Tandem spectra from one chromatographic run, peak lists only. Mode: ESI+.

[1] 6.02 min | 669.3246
- ≤ 10 %: 131.074, 217.033, 224.154, 273.026, 318.927, 337.212, 370.960, 430.263, 487.111, 529.806, 652.563, 667.451
- 10–30 %: 158.112, 165.167, 286.139, 338.996, 423.169, 515.325, 549.367, 593.832, 667.408
- > 30 %: 669.321

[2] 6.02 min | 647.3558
- ≤ 10 %: 172.109
- 10–30 %: 109.031, 155.010, 171.013, 183.004, 184.073, 206.090, 207.005, 215.167, 225.018, 243.024, 281.042, 305.077, 337.101, 382.710, 442.309, 465.225, 466.245, 503.241, 629.332, 644.011
- > 30 %: 317.063

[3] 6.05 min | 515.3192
- ≤ 10 %: 93.069, 100.073, 120.066, 133.969, 184.072, 212.995, 271.115, 327.208, 331.189, 332.281, 339.274, 368.360, 379.335, 381.198, 412.738, 455.793, 480.369, 503.850, 512.303, 513.073, 513.216
- > 30 %: 515.318

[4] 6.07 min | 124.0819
- > 30 %: 84.055, 106.066

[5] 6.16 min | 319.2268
- ≤ 10 %: 101.060, 109.101, 125.063, 154.939, 158.091, 178.011, 179.065, 184.072, 199.013, 213.107, 228.964, 230.268, 256.004, 258.138, 267.249, 275.154, 277.158, 293.180, 297.141, 317.181
- > 30 %: 319.226

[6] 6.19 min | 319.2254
- ≤ 10 %: 112.994, 121.100, 131.001, 135.124, 149.011, 150.063, 153.040, 193.085, 221.120, 240.105, 300.244, 302.068, 306.669
- 10–30 %: 194.006
- > 30 %: 319.230

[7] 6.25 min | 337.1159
- > 30 %: 117.000, 124.081, 135.067, 137.130, 140.107, 140.995, 159.109, 162.075, 189.166, 195.065, 221.063, 233.221, 244.879, 283.109, 295.163, 297.117, 299.050, 301.289, 318.030, 320.284, 335.178, 335.307

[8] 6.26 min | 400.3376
- ≤ 10 %: 87.031, 116.962, 119.078, 136.004, 141.068, 149.009, 154.827, 168.035, 221.232, 257.151, 264.271, 274.112, 280.225, 318.031, 339.251, 382.401, 383.283
- 10–30 %: 341.267, 383.396, 398.321
- > 30 %: 85.026, 400.343

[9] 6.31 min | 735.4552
- ≤ 10 %: 131.015, 157.087, 184.070, 194.936, 250.935, 288.276, 297.233, 337.308, 365.321, 387.132, 539.876, 589.242, 628.808, 643.463, 689.440, 691.249, 731.590, 732.516, 732.617, 733.557
- 10–30 %: 87.041
- > 30 %: 735.449

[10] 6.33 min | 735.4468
- ≤ 10 %: 162.100, 168.057, 180.066, 256.976, 265.267, 286.906, 351.250, 445.248, 471.211, 501.010, 631.439, 637.771, 710.444, 713.073, 731.515
- 10–30 %: 87.042, 237.983, 261.124, 399.244, 689.453
- > 30 %: 184.074, 735.456

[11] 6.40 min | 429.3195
- ≤ 10 %: 110.066, 142.952, 165.067, 189.167, 197.132, 198.958, 201.989, 251.231, 255.123, 258.048, 277.097, 304.101, 311.273, 312.003, 323.167, 358.246, 371.127, 387.462, 427.712
- 10–30 %: 427.270, 427.356
- > 30 %: 429.321

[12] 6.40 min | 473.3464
- ≤ 10 %: 79.044, 118.093, 151.139, 175.135, 208.998, 255.070, 263.094, 292.694, 295.125, 309.978, 337.202, 352.806, 358.872, 376.043, 406.291, 415.221, 417.131, 427.199, 427.257, 464.274
- 10–30 %: 117.094
- > 30 %: 473.348

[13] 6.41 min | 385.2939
- ≤ 10 %: 82.943, 146.080, 148.066, 161.139, 165.129, 179.140, 189.173, 255.213, 260.901, 292.988, 304.248, 306.052, 312.339, 323.253, 328.257, 338.242, 361.022, 363.189, 370.261, 370.302, 383.197
- > 30 %: 385.294

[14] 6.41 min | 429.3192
- ≤ 10 %: 85.025, 86.019, 102.102, 133.986, 165.087, 184.075, 189.092, 215.002, 226.923, 231.187, 264.275, 268.277, 287.143, 289.246, 290.922, 303.987, 315.962, 398.951, 409.295, 423.135
- 10–30 %: 427.368
- > 30 %: 429.324

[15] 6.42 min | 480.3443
- ≤ 10 %: 104.104, 117.090, 125.001, 181.028, 182.035, 185.072, 265.981, 308.302, 309.292, 342.305, 383.355, 386.431, 443.349, 459.312, 462.296, 464.322, 465.323, 477.386
- 10–30 %: 337.101, 341.308
- > 30 %: 184.073, 480.351

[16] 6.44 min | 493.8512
- ≤ 10 %: 100.075, 112.993, 121.085, 215.143, 244.166, 254.044, 259.213, 265.251, 278.971, 288.926, 302.843, 324.356, 371.156, 411.933, 442.228, 466.299, 476.301, 476.353, 491.358
- 10–30 %: 104.103, 313.276
- > 30 %: 184.074

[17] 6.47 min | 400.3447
- ≤ 10 %: 83.085, 85.029, 85.100, 86.030, 95.086, 109.030, 115.962, 121.100, 177.178, 205.037, 235.103, 257.262, 306.250, 326.248, 341.271, 354.221, 383.210, 398.166, 398.246, 398.332, 398.363
- > 30 %: 400.344

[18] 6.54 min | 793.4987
- ≤ 10 %: 87.046, 177.027, 185.072, 186.077, 202.983, 204.069, 236.242, 323.159, 366.144, 452.108, 510.290, 656.241, 704.829, 748.474, 789.570, 790.598, 790.693, 791.572, 791.619
- 10–30 %: 184.073, 747.491
- > 30 %: 793.490

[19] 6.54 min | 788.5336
- ≤ 10 %: 139.069, 151.014, 166.083, 168.043, 168.065, 205.126, 205.153, 264.236, 368.964, 458.222, 513.202, 518.314, 539.306, 582.899, 675.001, 693.772, 724.988
- 10–30 %: 87.044, 125.003, 185.076, 788.535
- > 30 %: 184.073

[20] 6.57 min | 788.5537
- ≤ 10 %: 87.041, 125.001, 168.040, 180.079, 183.897, 185.073, 197.074, 230.146, 259.017, 265.266, 280.040, 381.978, 449.216, 513.194, 516.378, 566.866, 613.399, 682.372, 747.478, 753.131, 768.682
- > 30 %: 184.073

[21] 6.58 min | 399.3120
- ≤ 10 %: 80.948, 113.965, 123.997, 124.121, 132.980, 144.103, 169.035, 214.928, 224.177, 233.089, 246.982, 285.275, 291.682, 308.969, 328.363, 338.160, 342.263, 371.203, 397.288
- 10–30 %: 239.235
- > 30 %: 85.027, 399.313

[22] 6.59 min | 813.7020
- ≤ 10 %: 81.065, 104.111, 125.004, 145.048, 155.010, 179.016, 185.071, 205.093, 226.949, 252.269, 612.426, 612.607, 630.610, 631.623, 658.392, 792.615, 792.669, 793.685, 809.672, 811.669
- 10–30 %: 264.269
- > 30 %: 184.074

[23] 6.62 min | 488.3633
- ≤ 10 %: 76.021, 115.078, 139.075, 163.148, 180.075, 270.114, 278.283, 299.116, 307.956, 313.240, 321.850, 343.175, 388.156, 427.271
- 10–30 %: 143.025, 230.126, 306.326, 313.283, 358.843, 372.670, 485.302
- > 30 %: 488.368

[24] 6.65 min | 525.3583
- ≤ 10 %: 299.142, 304.255, 506.200
- 10–30 %: 98.982, 104.109, 155.013, 159.143, 173.024, 244.165, 343.314, 354.298, 355.305, 508.305, 509.331, 522.365, 523.236, 523.311, 523.345
- > 30 %: 184.075, 341.306, 421.267, 525.352

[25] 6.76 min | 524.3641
- ≤ 10 %: 98.980, 104.109, 115.074, 189.094, 269.093, 342.300, 506.365, 508.277
- 10–30 %: 88.038, 166.063, 185.074, 260.053, 327.210, 341.305, 347.296, 348.300, 354.306, 377.277, 421.269, 422.287
- > 30 %: 184.074, 524.372

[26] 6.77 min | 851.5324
- ≤ 10 %: 87.045, 268.268, 285.268, 286.002, 305.036, 313.277, 353.136, 354.154, 359.877, 374.251, 377.264, 449.237, 451.195, 461.255, 497.078, 513.231, 760.527, 848.573, 848.642, 849.646
- 10–30 %: 805.536
- > 30 %: 851.538

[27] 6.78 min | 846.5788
- 10–30 %: 101.074, 124.999, 168.075, 187.111, 299.273, 309.945, 504.353, 564.748, 583.278, 643.080, 655.343, 753.924, 806.499
- > 30 %: 87.044, 203.117, 220.943, 280.222, 282.276, 285.243, 299.127, 680.620, 846.566

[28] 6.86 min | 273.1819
- ≤ 10 %: 83.085, 100.076, 115.134, 124.072, 147.072, 149.068, 150.061, 175.119, 176.030, 188.928, 200.857, 247.095, 249.176, 271.317
- 10–30 %: 95.079, 232.122
- > 30 %: 273.183

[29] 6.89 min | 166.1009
- ≤ 10 %: 84.958, 102.964, 107.061, 107.997, 109.076, 120.973, 123.088, 125.050
- 10–30 %: 148.092
- > 30 %: 124.086, 166.098

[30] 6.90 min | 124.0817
- > 30 %: 84.055, 103.057

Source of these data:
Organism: Homo sapiens
Instrument: impact
Preparation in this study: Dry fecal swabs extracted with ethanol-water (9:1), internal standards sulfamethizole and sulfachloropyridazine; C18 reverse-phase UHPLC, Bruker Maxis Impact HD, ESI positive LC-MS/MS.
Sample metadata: extract: ethanol-water (9:1); method: C18 reverse phase, ESI positive, Maxis Impact HD; clinical group: healthy; material: feces; time: day 6
Project: Malawi Legume Study
